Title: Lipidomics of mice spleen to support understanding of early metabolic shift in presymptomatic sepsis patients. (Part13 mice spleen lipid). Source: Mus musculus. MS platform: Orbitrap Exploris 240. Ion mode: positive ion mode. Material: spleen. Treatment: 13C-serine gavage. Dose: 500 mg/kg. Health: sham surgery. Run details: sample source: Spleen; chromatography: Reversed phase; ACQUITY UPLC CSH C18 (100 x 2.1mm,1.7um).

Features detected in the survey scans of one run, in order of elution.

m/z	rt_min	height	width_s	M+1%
521.335	0.55	2.5e6	2	-
221.170	0.55	2.3e6	3	-
362.759	0.55	1.8e6	3	-
241.215	0.55	1.7e6	3	-
523.333	0.55	7.3e5	3	-
315.204	0.55	7.3e5	3	-
219.712	0.55	4.9e5	3	-
241.203	0.55	3.9e5	3	-
555.354	0.55	2.8e5	2	-
768.536	0.56	1.9e6	3	59
652.411	0.56	1.4e6	3	-
246.206	0.56	1.1e6	3	-
629.400	0.56	9.4e5	3	-
204.123	0.56	8.4e5	3	-
696.437	0.56	7.7e5	4	-
293.190	0.56	6.6e5	3	-
445.288	0.56	4.7e5	2	-
401.261	0.56	4.3e5	3	-
423.275	0.56	4.3e5	3	-
349.183	0.57	2.8e6	4	-
520.332	0.57	2.7e6	3	-
564.358	0.57	2.3e6	3	27
608.385	0.57	1.6e6	3	-
585.374	0.57	1.5e6	3	-
328.233	0.58	2.9e6	3	-
217.105	0.58	2.1e6	4	-
351.243	0.58	1.5e6	3	-
358.244	0.59	2.2e6	3	-
314.217	0.59	1.6e6	3	-
434.780	0.59	8.6e5	3	-
513.353	0.60	2.8e6	3	-
460.254	0.60	2.8e6	3	-
348.210	0.60	2.5e6	3	-
882.568	0.60	2.5e6	3	71
347.204	0.60	1.5e6	3	-
372.259	0.60	1.1e6	5	-
325.222	0.60	7.9e5	4	-
227.450	0.61	1.1e6	6	-
203.086	0.62	3.4e6	5	-
583.879	0.63	3.3e6	3	-
471.306	0.63	1.4e6	3	-
667.950	0.63	1.1e6	7	-
292.263	0.65	2.7e6	5	-
236.024	0.65	8.4e5	5	-
251.185	0.65	6.3e5	3	-
219.174	0.66	3.2e6	5	-
221.074	0.66	2.9e6	5	-
367.269	0.66	2.2e6	5	26
384.296	0.66	1.6e6	5	-
442.337	0.66	1.5e6	5	-
309.227	0.66	1.2e6	5	-
226.180	0.66	7.6e5	3	-
540.359	0.66	4.7e5	3	-
483.647	0.67	1.5e6	3	-
724.966	0.67	1.3e6	4	96
668.452	0.67	8.2e5	5	-
432.250	0.67	6.0e5	4	-
298.217	0.67	5.6e5	5	-
207.159	0.67	5.1e5	3	-
429.221	0.67	3.9e5	3	-
344.207	0.68	2.8e6	5	18
357.215	0.68	1.9e6	5	56
228.196	0.70	1.4e6	5	-
613.351	0.70	1.4e6	3	-
268.999	0.71	1.6e6	4	-
439.101	0.71	1.0e6	3	-
279.093	0.71	6.2e5	3	-
421.317	0.72	3.2e6	4	-
498.804	0.72	1.9e6	9	65
996.600	0.72	1.1e6	9	-
463.364	0.73	2.8e6	4	-
297.106	0.73	1.4e6	4	-
547.279	0.73	1.2e6	4	-
227.449	0.73	1.1e6	6	-
277.107	0.74	2.8e6	3	-
619.284	0.74	2.6e6	3	-
500.302	0.74	2.1e6	3	-
279.123	0.74	1.8e6	3	-
219.095	0.74	1.8e6	3	-
910.492	0.74	1.6e6	3	-
441.208	0.74	1.6e6	4	-
476.266	0.74	8.6e5	5	-
223.064	0.75	3.2e6	5	-
325.026	0.75	1.8e6	3	-
483.249	0.75	1.2e6	5	-
297.133	0.75	1.2e6	6	-
227.452	0.75	1.1e6	5	-
473.264	0.77	2.2e6	6	-
516.295	0.77	1.2e6	5	-
514.297	0.79	2.0e6	6	-
725.468	0.79	1.3e6	3	-
274.274	0.79	1.3e6	3	-
385.201	0.79	9.5e5	3	-
724.966	0.79	8.3e5	5	-
228.269	0.79	6.3e5	3	-
513.300	0.80	4.4e5	3	-
810.042	0.80	3.9e5	2	-
578.374	0.81	6.0e5	10	-
214.918	0.81	3.3e5	35	-
355.070	0.82	1.5e6	5	27
214.253	0.82	7.6e5	3	-
219.187	0.82	4.8e5	3	-
376.204	0.82	3.2e5	2	-
910.564	0.82	2.6e5	3	-
362.188	0.83	3.6e5	3	-
436.148	0.83	2.9e5	3	-
442.317	0.83	2.5e5	3	-
472.306	0.84	8.2e5	3	31
399.217	0.84	4.6e5	3	-
335.133	0.84	3.2e5	5	20
253.180	0.85	5.3e5	3	-
755.469	0.85	2.7e5	5	-
288.290	0.86	1.5e6	6	20
452.322	0.86	1.3e6	3	26
533.286	0.86	7.7e5	4	24
460.197	0.86	5.2e5	4	30
477.223	0.86	3.9e5	5	-
508.384	0.86	3.3e5	3	29
307.032	0.86	3.2e5	4	-
437.374	0.86	2.7e5	3	-
505.255	0.86	2.6e5	3	-
567.364	0.87	1.4e6	3	31
414.228	0.87	9.8e5	4	25
304.300	0.87	5.4e5	5	23
263.128	0.87	5.0e5	7	15
371.198	0.87	4.9e5	3	-
339.153	0.87	4.2e5	6	-
792.568	0.87	3.6e5	5	41
442.258	0.87	3.4e5	3	33
283.126	0.87	2.5e5	5	-
230.248	0.87	2.5e5	5	-
297.082	0.89	1.8e6	4	-
225.043	0.89	1.0e6	4	-
516.332	0.89	9.7e5	4	34
478.236	0.89	7.9e5	3	27
224.062	0.89	7.1e5	4	-
748.542	0.89	7.1e5	5	37
337.075	0.89	6.1e5	4	20
530.348	0.89	6.1e5	4	33
225.061	0.89	5.7e5	4	-
331.217	0.89	4.8e5	3	24
866.556	0.89	4.7e5	10	94
298.082	0.89	4.1e5	3	-
641.396	0.89	3.1e5	6	39
227.022	0.89	2.7e5	3	-
399.045	0.89	2.6e5	3	-
353.049	0.89	2.6e5	3	-
299.078	0.89	2.5e5	3	-
433.178	0.90	2.9e6	4	26
266.150	0.90	2.1e6	3	13
210.087	0.90	1.9e6	3	-
704.516	0.90	9.1e5	5	40
450.204	0.90	6.6e5	3	20
251.128	0.90	3.7e5	3	-
578.708	0.90	3.2e5	9	-
430.259	0.90	3.1e5	5	29
804.491	0.90	2.6e5	7	-
492.251	0.90	2.6e5	3	-
660.489	0.91	1.1e6	5	37
265.079	0.91	3.2e5	4	-
616.463	0.92	1.3e6	5	33
572.437	0.93	1.4e6	6	33
350.173	0.93	5.4e5	3	22
440.337	0.93	2.5e5	4	-
528.411	0.94	1.3e6	7	30
310.235	0.94	7.7e5	3	21
424.363	0.94	2.8e5	11	25
468.389	0.95	5.0e5	5	30
512.416	0.95	4.9e5	5	28
514.358	0.95	3.5e5	3	57
556.442	0.95	3.4e5	5	32
456.335	0.95	2.4e5	5	62
536.371	0.95	2.4e5	4	60
484.384	0.96	1.4e6	8	26
850.609	0.96	2.4e5	5	50
302.305	0.97	1.3e6	3	22
492.345	0.97	4.8e5	4	50
806.584	0.97	4.2e5	5	43
762.557	0.98	7.2e5	5	46
244.227	0.98	6.3e5	4	17
470.332	0.98	5.7e5	4	50
503.114	0.98	5.5e5	5	28
372.311	0.98	5.4e5	5	20
922.630	0.98	4.2e5	4	49
441.361	0.98	3.4e5	9	16
371.327	0.98	3.3e5	3	-
718.531	0.99	9.8e5	5	38
878.605	0.99	7.5e5	4	45
448.319	0.99	6.6e5	4	46
300.290	0.99	3.2e5	4	-
834.578	1.01	1.4e6	5	48
442.295	1.01	9.6e5	3	32
369.206	1.01	4.5e5	3	33
426.306	1.01	2.5e5	3	44
790.552	1.02	2.9e6	4	43
674.505	1.02	1.3e6	6	39
494.324	1.02	8.5e5	6	-
633.351	1.02	4.3e5	4	35
285.161	1.02	3.3e5	3	-
229.099	1.02	2.7e5	3	-
299.222	1.02	2.6e5	3	-
630.479	1.03	1.4e6	5	39
850.543	1.03	1.1e6	7	52
416.337	1.03	7.2e5	4	-
425.775	1.03	5.0e5	7	53
430.405	1.03	3.6e5	3	-
355.203	1.04	1.1e6	3	16
277.216	1.04	5.3e5	3	-
428.293	1.04	5.0e5	3	-
566.322	1.04	3.5e5	3	-
586.453	1.05	1.7e6	5	31
355.284	1.05	9.4e5	5	25
781.982	1.05	5.3e5	7	119
521.657	1.05	4.9e5	6	78
398.326	1.05	2.9e5	5	-
542.426	1.06	2.0e6	5	24
440.358	1.06	1.3e6	8	-
202.078	1.07	3.2e6	5	10
227.022	1.07	2.3e6	3	-
248.059	1.07	2.0e6	4	-
207.032	1.07	1.3e6	4	-
283.047	1.07	1.1e6	3	-
226.042	1.07	1.0e6	4	-
406.138	1.07	8.2e5	4	40
448.185	1.07	8.0e5	5	47
341.108	1.07	7.9e5	3	-
227.040	1.07	7.6e5	3	-
322.078	1.07	7.6e5	3	-
203.086	1.07	6.7e5	5	-
283.030	1.07	6.6e5	3	-
250.038	1.07	5.7e5	4	-
229.001	1.07	5.2e5	4	-
393.106	1.07	4.7e5	3	-
209.102	1.07	3.5e5	2	-
323.078	1.07	3.3e5	3	-
473.064	1.07	3.1e5	4	-
267.036	1.07	2.8e5	3	-
542.322	1.07	2.6e5	4	-
375.095	1.07	2.5e5	4	-
504.576	1.07	2.5e5	5	57
339.093	1.07	2.4e5	4	-
554.288	1.08	2.0e6	4	37
498.400	1.08	1.8e6	5	45
282.050	1.08	1.5e6	4	-
396.332	1.08	1.1e6	4	24
570.357	1.08	1.0e6	3	35
572.335	1.08	9.5e5	3	32
443.236	1.08	8.3e5	3	31
420.154	1.08	6.3e5	4	30
549.044	1.08	5.1e5	4	-
379.305	1.08	4.3e5	4	-
776.574	1.08	3.8e5	5	-
397.098	1.08	2.9e5	4	-
478.177	1.08	2.5e5	5	43
448.342	1.09	2.7e6	4	31
476.337	1.09	9.4e5	5	34
403.248	1.09	6.8e5	4	33
233.190	1.09	6.1e5	3	-
448.307	1.09	3.9e5	4	-
454.374	1.10	1.9e6	5	22
620.358	1.10	1.2e6	4	43
335.279	1.10	1.1e6	3	-
564.296	1.10	9.9e5	3	-
442.353	1.10	8.1e5	4	24
353.188	1.10	6.0e5	3	-
303.232	1.10	5.9e5	4	26
352.306	1.10	5.4e5	4	-
425.230	1.10	3.5e5	4	-
547.269	1.10	2.6e5	3	-
316.321	1.12	6.9e5	4	-
732.547	1.12	4.4e5	7	42
332.331	1.12	3.6e5	3	-
335.133	1.12	2.6e5	6	-
424.342	1.13	1.4e6	4	28
410.348	1.13	1.2e6	5	27
291.253	1.13	8.9e5	3	21
528.309	1.13	4.7e5	3	-
478.293	1.13	4.3e5	5	-
384.347	1.13	3.7e5	3	-
530.288	1.14	3.5e6	3	31
688.521	1.14	4.7e5	5	39
393.321	1.14	3.7e5	4	-
482.369	1.15	2.4e6	3	26
482.324	1.15	3.2e5	4	21
634.453	1.15	2.5e5	4	30
349.295	1.16	6.6e5	5	19
644.495	1.16	5.2e5	7	34
366.321	1.16	3.5e5	5	24
438.343	1.17	1.5e6	3	26
418.353	1.17	3.8e5	7	26
395.277	1.17	3.6e5	10	25
590.427	1.17	2.7e5	5	30
546.356	1.18	1.2e6	4	33
600.468	1.18	5.4e5	6	34
556.304	1.18	3.8e5	3	31
305.269	1.19	3.3e5	5	26
546.398	1.19	2.5e5	5	27
556.442	1.20	5.8e5	7	34
394.316	1.20	3.7e5	4	-
377.290	1.20	3.6e5	3	25
366.337	1.20	3.3e5	4	24
521.118	1.22	3.3e5	8	43
282.279	1.24	2.0e6	3	21
300.290	1.24	1.3e6	3	25
450.358	1.24	2.6e5	4	31
776.573	1.25	3.9e5	4	36
528.309	1.25	3.7e5	4	35
415.073	1.25	3.7e5	4	40
468.389	1.26	5.9e5	7	31
732.547	1.27	6.4e5	4	41
616.050	1.27	2.4e5	8	119
341.248	1.28	5.9e5	5	24
381.240	1.28	2.6e5	4	36
923.571	1.28	2.5e5	9	81
404.316	1.28	2.5e5	4	27
284.331	1.29	3.1e6	3	20
548.386	1.29	7.0e5	4	32
492.324	1.29	3.7e5	3	36
475.297	1.29	3.5e5	4	-
572.371	1.30	1.8e6	4	33
688.521	1.30	1.0e6	4	38
370.295	1.30	3.1e5	5	22
658.510	1.30	2.8e5	9	46
621.476	1.30	2.4e5	4	36
388.394	1.31	5.3e5	37	-
363.310	1.31	2.5e5	7	27
644.495	1.32	1.4e6	4	35
293.247	1.32	3.5e5	4	20
614.484	1.32	3.4e5	9	-
524.334	1.33	2.4e5	4	22
600.468	1.35	2.1e6	3	33
447.100	1.35	3.5e5	4	38
482.136	1.35	3.4e5	4	42
466.142	1.35	2.5e5	3	43
285.221	1.36	9.8e5	4	23
302.305	1.36	4.9e5	4	21
518.322	1.36	4.3e5	4	27
267.211	1.36	2.9e5	3	-
357.240	1.37	1.7e6	4	25
530.324	1.37	9.7e5	3	32
380.316	1.37	7.0e5	3	26
476.373	1.37	5.6e5	4	31
373.214	1.37	3.8e5	3	22
594.377	1.37	3.2e5	4	29
556.442	1.38	2.8e6	4	34
286.310	1.38	4.9e5	3	-
309.242	1.38	4.0e5	5	-
526.431	1.38	3.9e5	5	-
449.079	1.39	1.1e6	3	34
431.068	1.39	8.0e5	3	-
251.047	1.39	6.1e5	3	-
436.261	1.39	3.5e5	2	-
512.416	1.40	3.2e6	4	38
402.358	1.40	1.4e6	3	-
270.316	1.40	1.3e6	6	-
528.393	1.41	1.1e6	4	-
207.032	1.42	2.6e6	4	-
449.114	1.42	2.5e6	5	33
341.109	1.42	1.8e6	3	-
226.042	1.42	1.8e6	3	-
454.293	1.42	1.7e6	3	-
283.048	1.42	1.6e6	5	-
495.173	1.42	1.5e6	5	49
241.074	1.42	1.5e6	3	-
283.030	1.42	1.3e6	4	-
462.146	1.42	8.7e5	5	-
228.022	1.42	8.6e5	3	-
285.010	1.42	7.5e5	4	-
209.011	1.42	7.5e5	5	-
227.450	1.42	7.3e5	5	-
623.064	1.42	7.2e5	5	-
359.028	1.42	5.9e5	3	-
639.037	1.42	4.6e5	5	-
282.050	1.43	3.0e6	4	-
203.086	1.43	2.5e6	4	-
256.300	1.43	2.5e6	5	-
375.095	1.43	1.7e6	4	-
250.038	1.43	1.6e6	3	-
227.040	1.43	1.4e6	5	-
322.077	1.43	1.3e6	4	-
229.001	1.43	1.0e6	3	-
489.109	1.43	6.7e5	4	-
209.102	1.43	6.4e5	4	-
482.405	1.43	4.3e5	20	-
494.173	1.44	2.7e6	6	-
576.332	1.44	1.3e6	4	-
250.056	1.44	4.6e5	5	-
558.320	1.45	9.1e5	3	-
577.335	1.45	9.1e5	3	-
552.196	1.45	6.7e5	5	-
590.348	1.45	6.5e5	3	-
399.310	1.45	4.6e5	5	-
636.423	1.47	4.7e5	5	-
438.379	1.47	4.1e5	7	-
407.337	1.48	7.2e5	3	23
336.326	1.48	2.8e5	3	-
452.394	1.48	2.8e5	3	-
480.426	1.48	2.6e5	3	-
487.352	1.49	1.3e6	4	24
224.128	1.49	1.1e6	74	-
